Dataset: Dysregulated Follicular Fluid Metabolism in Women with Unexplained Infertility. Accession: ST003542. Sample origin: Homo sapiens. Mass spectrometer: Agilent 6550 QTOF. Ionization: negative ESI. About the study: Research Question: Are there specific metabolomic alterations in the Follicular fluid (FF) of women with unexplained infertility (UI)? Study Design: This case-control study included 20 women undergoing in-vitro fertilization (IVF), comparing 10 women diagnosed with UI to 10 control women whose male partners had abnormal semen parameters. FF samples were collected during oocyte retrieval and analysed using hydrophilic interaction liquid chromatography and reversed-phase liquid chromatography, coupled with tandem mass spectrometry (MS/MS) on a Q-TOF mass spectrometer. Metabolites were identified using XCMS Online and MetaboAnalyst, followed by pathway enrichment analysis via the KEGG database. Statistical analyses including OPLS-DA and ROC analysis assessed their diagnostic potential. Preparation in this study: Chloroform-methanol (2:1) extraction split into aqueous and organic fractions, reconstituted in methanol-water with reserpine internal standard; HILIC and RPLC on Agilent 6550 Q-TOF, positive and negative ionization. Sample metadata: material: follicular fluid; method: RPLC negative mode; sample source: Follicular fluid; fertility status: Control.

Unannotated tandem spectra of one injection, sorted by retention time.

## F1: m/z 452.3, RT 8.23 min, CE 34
mz,intensity
168.0,12
224.1,9
227.2,100
228.2,5
228.2,22

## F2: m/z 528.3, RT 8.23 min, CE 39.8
mz,intensity
168.0,4
224.1,11
253.2,100
254.2,17
255.2,8

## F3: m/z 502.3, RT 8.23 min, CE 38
mz,intensity
224.1,5
227.2,100
228.2,11
279.2,5

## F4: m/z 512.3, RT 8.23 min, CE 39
mz,intensity
168.0,4
224.1,8
227.2,100
228.2,11

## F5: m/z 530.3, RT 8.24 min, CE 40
mz,intensity
153.0,7
224.1,14
253.2,100
254.2,24
255.2,57
256.2,10
279.2,6

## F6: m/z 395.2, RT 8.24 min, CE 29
mz,intensity
125.9,6
188.2,6
233.0,6
242.0,7
289.0,6
316.0,7
317.0,6
317.0,6
319.0,8
329.0,7
335.0,7
335.0,8
339.0,7
355.0,7
357.0,6
359.0,7
379.0,19
395.2,100

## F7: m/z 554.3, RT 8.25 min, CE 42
mz,intensity
224.1,7
277.2,5
279.2,100
280.2,25
281.2,4

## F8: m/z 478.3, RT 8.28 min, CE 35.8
mz,intensity
168.0,4
224.1,12
253.2,100
254.2,20
255.2,6
255.2,13

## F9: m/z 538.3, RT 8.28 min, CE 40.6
mz,intensity
153.0,6
168.0,6
224.1,11
253.2,100
254.2,20
255.2,12

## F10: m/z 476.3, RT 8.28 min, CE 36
mz,intensity
140.0,5
153.0,9
168.0,5
196.0,10
224.1,7
242.1,5
253.2,100
254.2,17
255.2,7
279.2,91
280.2,17

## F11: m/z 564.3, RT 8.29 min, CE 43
mz,intensity
168.0,7
279.2,100
280.2,25

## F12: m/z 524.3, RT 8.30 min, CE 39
mz,intensity
153.0,4
168.0,9
224.1,9
241.2,18
253.2,100

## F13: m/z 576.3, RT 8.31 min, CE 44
mz,intensity
113.0,8
153.0,25
168.0,23
205.2,10
224.1,68
229.0,9
242.1,20
257.2,13
259.2,29
299.2,11
301.2,34
302.2,13
303.2,15
303.2,100
304.2,28
324.9,8
341.0,8
347.0,8

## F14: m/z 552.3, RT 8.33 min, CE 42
mz,intensity
224.1,8
277.2,6
279.2,100
280.2,15

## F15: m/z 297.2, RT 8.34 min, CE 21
mz,intensity
119.0,4
183.0,72
183.1,3
184.0,10
185.0,6
197.0,3
227.9,3
229.0,3
279.0,4
297.1,100
297.2,4
297.2,16

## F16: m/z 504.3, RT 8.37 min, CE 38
mz,intensity
168.0,6
224.1,11
227.2,25
228.2,4
279.2,100
280.2,19

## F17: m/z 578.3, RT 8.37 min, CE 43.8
mz,intensity
153.0,9
168.0,13
191.2,5
224.1,25
225.1,5
242.1,13
259.2,6
285.2,4
299.0,5
303.2,100
304.2,26
327.0,4
355.0,5

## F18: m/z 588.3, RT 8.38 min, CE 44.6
mz,intensity
113.0,10
120.9,10
145.7,11
153.0,18
168.0,26
177.1,9
181.8,11
205.2,9
224.1,39
242.1,19
259.2,40
303.2,100
304.2,40
305.2,9
325.0,8
365.0,9
405.0,15
470.9,9

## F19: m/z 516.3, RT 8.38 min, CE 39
mz,intensity
168.0,5
224.1,12
241.2,100
242.2,20

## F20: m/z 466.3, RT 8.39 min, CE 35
mz,intensity
153.0,8
224.1,8
241.2,100
242.2,16
303.0,5
319.0,4
329.0,4
331.2,40
332.2,7
343.0,5
353.2,5
369.0,6
377.0,6
407.0,4
409.0,6
427.0,4
429.0,7
431.3,5

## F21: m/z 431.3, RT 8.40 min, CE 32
mz,intensity
129.1,5
141.9,6
278.9,5
291.0,5
305.0,7
327.0,6
329.0,5
331.2,100
332.2,6
332.2,30
341.0,5
347.0,6
353.0,9
355.0,5
365.0,5
393.0,7
431.2,7
431.3,10

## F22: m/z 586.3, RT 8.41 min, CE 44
mz,intensity
153.0,25
168.0,15
193.0,5
205.2,5
224.0,6
224.1,39
231.2,5
242.1,13
259.2,17
267.0,5
285.2,6
301.2,5
301.2,10
303.0,5
303.2,100
304.2,28
305.2,5
403.0,7

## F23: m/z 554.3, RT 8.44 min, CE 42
mz,intensity
224.1,6
279.2,100
280.2,21

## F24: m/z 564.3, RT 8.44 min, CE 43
mz,intensity
168.0,5
224.1,5
279.2,100
280.2,17

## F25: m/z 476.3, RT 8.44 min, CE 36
mz,intensity
140.0,5
153.0,5
196.0,10
224.1,5
253.2,51
254.2,11
255.2,13
279.2,100
280.2,20
281.2,6

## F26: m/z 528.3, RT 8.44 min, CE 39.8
mz,intensity
153.0,6
168.0,8
224.1,9
253.2,100
254.2,17
255.2,66
256.2,7

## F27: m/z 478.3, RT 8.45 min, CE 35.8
mz,intensity
168.0,7
224.1,18
253.2,94
254.2,5
254.2,28
255.2,100
256.2,12
281.2,7

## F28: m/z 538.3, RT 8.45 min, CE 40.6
mz,intensity
153.0,8
168.0,6
224.1,17
242.1,5
253.2,100
254.2,22
255.2,95
256.2,25

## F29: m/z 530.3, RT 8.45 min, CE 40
mz,intensity
168.0,5
224.1,6
253.2,21
254.2,4
255.2,100
256.2,17

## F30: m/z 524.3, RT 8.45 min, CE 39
mz,intensity
140.0,9
153.0,11
168.0,7
196.0,11
214.0,7
214.0,4
224.0,5
224.1,8
241.2,6
241.2,32
242.1,8
242.2,7
253.2,100
283.2,6
303.2,9
315.0,4
